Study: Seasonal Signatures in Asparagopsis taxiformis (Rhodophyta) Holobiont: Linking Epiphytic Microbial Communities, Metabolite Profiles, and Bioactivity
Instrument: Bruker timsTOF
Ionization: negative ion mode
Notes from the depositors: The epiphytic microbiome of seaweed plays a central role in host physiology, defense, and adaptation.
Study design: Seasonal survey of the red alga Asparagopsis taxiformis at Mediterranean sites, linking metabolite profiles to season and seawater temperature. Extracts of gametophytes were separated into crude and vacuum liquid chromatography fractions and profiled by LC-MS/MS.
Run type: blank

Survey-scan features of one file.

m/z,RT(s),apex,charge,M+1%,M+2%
127.0013,558,2.7e3,-,-,-
269.2489,559,1.3e5,1,18,2
599.5438,559,4.9e3,1,48,-
116.9724,562,2.3e3,-,-,-
407.2654,565,1.6e5,1,29,10
447.2377,565,5.5e3,1,27,-
471.2720,565,1.7e3,-,-,-
456.2732,567,3.6e3,-,-,-
626.2705,567,2.8e3,-,-,-
443.2421,569,9.0e4,1,31,44
467.2867,569,4.1e4,1,32,-
453.2710,569,3.4e4,1,29,12
307.2648,569,4.1e3,-,-,-
239.0599,570,4.3e3,-,-,-
720.2961,570,2.4e3,-,-,-
672.2938,572,4.4e3,1,30,-
328.2856,572,1.8e3,-,-,-
658.2780,574,5.8e3,1,32,-
242.1766,575,2.2e3,-,-,-
301.1664,575,1.8e3,-,-,-
311.2961,578,5.1e3,-,-,-
602.5154,580,1.3e4,1,45,13
638.4922,580,1.1e4,1,45,42
648.5210,580,5.1e3,1,57,-
662.5367,581,4.0e3,1,52,-
406.2828,583,2.6e3,-,-,-
295.2647,584,2.4e5,1,21,-
625.5603,584,6.8e3,1,47,-
563.2484,584,2.6e3,-,-,-
641.4930,584,1.8e3,-,-,-
369.3006,586,2.2e3,-,-,-
421.2811,586,1.8e3,-,-,-
840.4769,587,3.7e3,-,-,-
337.3116,590,2.7e3,-,-,-
655.4233,592,4.2e3,1,45,-
761.5431,592,3.3e3,1,51,-
720.3205,592,2.0e3,-,-,-
747.5290,592,1.7e3,-,-,-
332.2955,594,2.7e3,-,-,-
435.2967,594,2.6e3,-,-,-
391.0212,594,2.5e3,-,-,-
405.0368,594,2.0e3,-,-,-
686.3085,596,7.4e4,1,31,6
824.5600,596,1.1e4,1,30,-
777.5514,596,4.6e3,1,50,-
481.3025,596,2.9e3,-,-,-
476.2760,596,2.2e3,-,-,-
496.2822,596,1.8e3,-,-,-
283.2645,598,8.0e5,1,19,2
837.5725,598,3.5e4,1,52,18
613.5600,598,2.3e4,1,44,-
813.5275,598,1.5e4,1,48,-
757.6564,598,3.8e3,-,-,-
816.5292,598,2.5e3,-,-,-
720.2949,602,5.8e3,1,28,-
710.2647,602,1.7e3,-,-,-
441.2628,605,7.4e3,-,-,-
309.2800,605,6.2e3,-,-,-
815.5274,605,6.0e3,-,-,-
850.5056,605,2.2e3,-,-,-
668.3176,607,7.3e3,1,35,-
682.3328,607,4.3e3,-,-,-
662.3277,607,1.7e3,-,-,-
823.5564,609,2.0e4,-,-,-
626.2710,609,4.2e3,-,-,-
112.9857,611,3.5e4,-,-,-
442.2652,611,2.4e3,-,-,-
832.3231,613,4.1e3,1,34,-
555.2669,613,3.2e3,-,-,-
353.3426,613,3.1e3,-,-,-
216.8331,613,1.8e3,-,-,-
607.4575,615,4.1e4,1,41,10
621.4734,615,2.7e4,1,38,9
451.2932,615,1.6e4,1,31,-
1207.7646,615,3.2e3,1,79,-
818.3073,615,2.5e3,-,-,-
221.1546,615,2.5e3,-,-,-
519.3907,616,3.1e5,1,37,13
915.5978,616,1.8e4,1,68,22
326.2698,616,1.3e4,1,22,-
405.2863,616,9.6e3,1,31,-
655.4212,616,5.8e3,1,48,-
465.3074,616,4.1e3,-,-,-
344.2806,616,2.9e3,-,-,-
736.2885,616,2.8e3,-,-,-
826.6405,616,2.8e3,1,70,-
341.0049,616,2.6e3,-,-,-
411.1700,616,1.7e3,-,-,-
375.2937,618,9.8e4,1,27,7
449.2944,618,7.4e4,-,-,-
162.9824,618,2.1e4,-,-,-
655.3053,618,1.5e4,1,23,-
534.3019,618,5.9e3,-,-,-
351.2031,618,4.0e3,-,-,-
886.6616,618,3.1e3,1,57,-
862.6172,618,2.0e3,-,-,-
787.5570,622,4.5e4,1,45,14
773.5415,622,2.4e4,1,50,20
872.6453,622,2.1e3,1,66,-
763.5129,624,1.3e4,1,45,44
